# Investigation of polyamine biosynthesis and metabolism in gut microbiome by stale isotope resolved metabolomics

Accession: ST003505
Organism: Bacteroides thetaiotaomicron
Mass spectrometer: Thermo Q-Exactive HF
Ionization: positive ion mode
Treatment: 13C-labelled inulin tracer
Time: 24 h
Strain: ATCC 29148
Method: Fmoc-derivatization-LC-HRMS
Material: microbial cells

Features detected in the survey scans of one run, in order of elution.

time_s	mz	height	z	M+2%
632	648.270	1.3e6	1	12
633	427.165	7.6e6	1	-
633	358.368	1.1e6	-	-
633	547.259	1.1e6	-	-
633	569.241	1.0e6	-	-
633	88.024	8.1e5	-	-
634	405.157	7.1e6	1	5
634	219.051	2.7e6	-	-
634	402.149	1.7e6	2	-
634	585.236	7.7e5	1	-
635	220.070	6.4e6	2	-
635	161.107	4.3e6	1	-
635	421.131	4.2e6	1	5
635	211.065	8.8e5	2	-
635	110.020	5.8e6	-	-
635	400.202	1.2e6	1	-
635	236.071	8.2e5	1	-
636	231.578	4.0e6	2	-
636	825.298	9.8e5	1	33
636	219.553	9.4e5	2	-
636	114.092	1.8e6	-	-
637	116.071	6.3e6	-	-
639	390.311	2.7e6	2	-
639	253.180	8.2e5	1	-
641	196.070	1.0e6	2	-
641	110.020	6.6e6	-	-
641	294.149	5.4e6	1	2
641	182.985	1.5e6	-	-
641	207.578	1.5e6	2	-
641	112.018	1.1e6	-	-
641	102.536	7.7e5	-	-
642	422.399	1.4e6	1	-
642	316.131	1.4e6	1	-
642	327.243	1.3e6	1	-
642	195.174	1.3e6	1	-
643	154.990	4.8e6	-	-
643	139.988	1.5e6	-	-
644	113.964	4.0e6	-	-
644	204.138	1.5e6	1	-
646	684.268	8.0e5	1	-
647	446.205	2.3e6	1	-
647	271.227	2.1e6	1	6
647	114.092	1.9e6	-	-
647	662.286	1.6e6	1	12
647	208.586	1.5e6	2	-
647	118.087	7.4e6	1	-
647	110.020	5.6e6	-	-
648	82.538	2.2e6	-	-
648	197.078	1.3e6	-	-
648	296.165	1.2e6	-	-
649	235.169	4.7e6	1	-
649	485.363	1.7e6	1	-
649	308.094	8.0e5	2	-
649	113.964	3.5e6	-	-
649	577.233	2.9e6	1	10
650	294.161	8.6e5	2	-
650	249.185	8.7e5	-	-
653	114.092	2.0e6	-	-
653	301.104	4.9e6	2	-
654	395.105	8.2e5	1	-
654	367.165	7.9e5	-	-
655	654.294	2.8e6	1	20
655	341.186	1.1e6	-	-
656	315.101	2.4e6	2	-
656	455.352	1.6e6	1	-
657	118.065	2.8e6	-	-
658	486.680	1.7e6	-	-
658	92.037	1.2e6	-	-
658	471.133	1.7e6	1	38
658	350.173	1.1e6	-	-
658	359.294	7.6e5	-	-
659	191.559	8.8e5	-	-
659	782.298	8.4e5	1	-
659	433.178	6.1e6	1	25
659	212.574	3.2e6	-	-
659	613.231	2.9e6	1	10
659	455.159	1.8e6	1	-
659	658.259	1.5e6	1	-
659	521.207	1.0e6	-	-
659	179.073	8.1e5	-	-
660	200.565	7.5e6	-	-
660	369.181	5.9e6	1	-
660	760.316	2.4e6	1	33
660	114.092	2.2e6	-	-
660	395.160	1.3e6	1	-
660	84.081	1.2e6	-	-
660	450.204	1.1e6	1	-
660	487.182	1.1e6	-	-
660	173.092	1.0e6	-	-
660	610.223	8.4e5	-	-
660	119.086	8.2e5	-	-
660	561.219	8.1e5	-	-
660	453.336	7.7e5	-	-
660	129.102	7.6e5	-	-
661	618.296	4.4e6	1	-
661	304.872	2.0e6	-	-
661	179.069	9.9e5	-	-
661	200.546	9.6e5	-	-
661	179.222	8.7e5	-	-
661	105.131	8.5e5	-	-
661	178.948	7.6e5	-	-
662	714.783	4.0e6	1	-
662	608.276	2.4e6	1	17
662	397.201	2.2e6	-	-
662	76.368	2.1e6	-	-
662	79.055	1.8e6	-	-
662	389.222	1.6e6	-	-
662	76.369	1.5e6	-	-
662	414.227	1.2e6	-	-
662	76.479	1.2e6	-	-
662	76.481	7.9e5	-	-
662	363.640	5.8e6	2	-
662	707.298	2.9e6	-	-
662	371.124	2.4e6	1	-
662	77.039	1.6e6	-	-
662	167.083	1.4e6	-	-
662	171.149	1.3e6	-	-
662	300.175	1.1e6	-	-
662	89.080	1.0e6	-	-
662	176.062	8.5e5	-	-
662	130.065	8.1e5	-	-
662	102.047	7.7e5	-	-
663	361.191	1.8e6	1	-
663	532.384	9.7e5	-	-
664	534.717	7.3e6	2	-
664	122.097	4.6e6	-	-
664	146.980	4.4e6	-	-
664	714.281	3.8e6	1	18
664	423.362	3.5e6	1	-
664	146.096	3.0e6	-	-
664	220.059	2.7e6	-	-
664	698.306	2.6e6	2	-
664	130.159	2.5e6	-	-
664	444.089	1.6e6	-	-
664	177.070	1.1e6	-	-
664	610.724	8.2e5	-	-
664	430.249	7.9e5	-	-
664	114.092	2.3e6	-	-
664	877.873	1.4e6	2	-
664	178.394	1.1e6	-	-
664	703.316	1.1e6	-	-
664	179.781	8.8e5	-	-
664	419.183	8.1e5	-	-
664	104.759	8.0e5	-	-
665	179.097	2.1e6	-	-
665	678.263	1.9e6	1	-
665	699.308	1.8e6	2	-
665	658.760	1.4e6	-	-
665	706.295	4.9e6	2	-
665	384.118	1.1e6	-	-
665	495.228	1.1e6	-	-
665	563.163	1.0e6	-	-
665	168.093	1.0e6	-	-
665	707.799	9.9e5	-	-
665	370.331	8.7e5	-	-
665	788.380	8.3e5	2	-
665	625.293	8.3e5	-	-
665	178.920	8.2e5	-	-
665	771.273	7.9e5	-	-
666	542.703	3.9e6	2	-
666	85.077	3.7e6	-	-
666	83.061	2.0e6	-	-
666	110.072	1.4e6	-	-
666	372.347	1.4e6	1	-
666	544.206	1.3e6	2	-
666	371.626	1.3e6	-	-
666	392.313	9.1e5	-	-
667	199.546	4.4e6	-	-
667	201.066	2.3e6	-	-
667	428.117	1.8e6	-	-
667	484.473	1.6e6	-	-
667	304.868	8.5e5	-	-
668	394.329	1.2e6	1	-
669	200.047	1.3e6	-	-
669	163.075	6.3e6	1	-
670	124.087	1.9e6	-	-
670	83.061	1.8e6	-	-
670	195.081	1.1e6	-	-
670	616.805	8.7e5	2	-
670	182.154	7.6e5	-	-
671	547.259	2.3e6	-	-
671	234.128	1.1e6	1	-
672	118.087	6.3e6	1	-
672	296.165	3.2e6	1	-
672	365.136	3.1e6	-	-
672	343.154	1.3e6	-	-
673	440.360	1.8e6	1	-
674	410.175	1.3e6	1	-
675	439.357	5.5e6	-	-
675	530.324	5.4e6	1	19
675	110.020	3.8e6	-	-
675	132.102	3.2e6	-	-
675	102.034	2.6e6	-	-
675	83.061	1.8e6	-	-
675	569.241	1.3e6	1	-
675	124.087	1.0e6	-	-
675	445.728	8.4e5	2	-
675	421.346	7.9e5	1	-
676	546.298	1.8e6	-	-
677	98.512	6.2e6	-	-
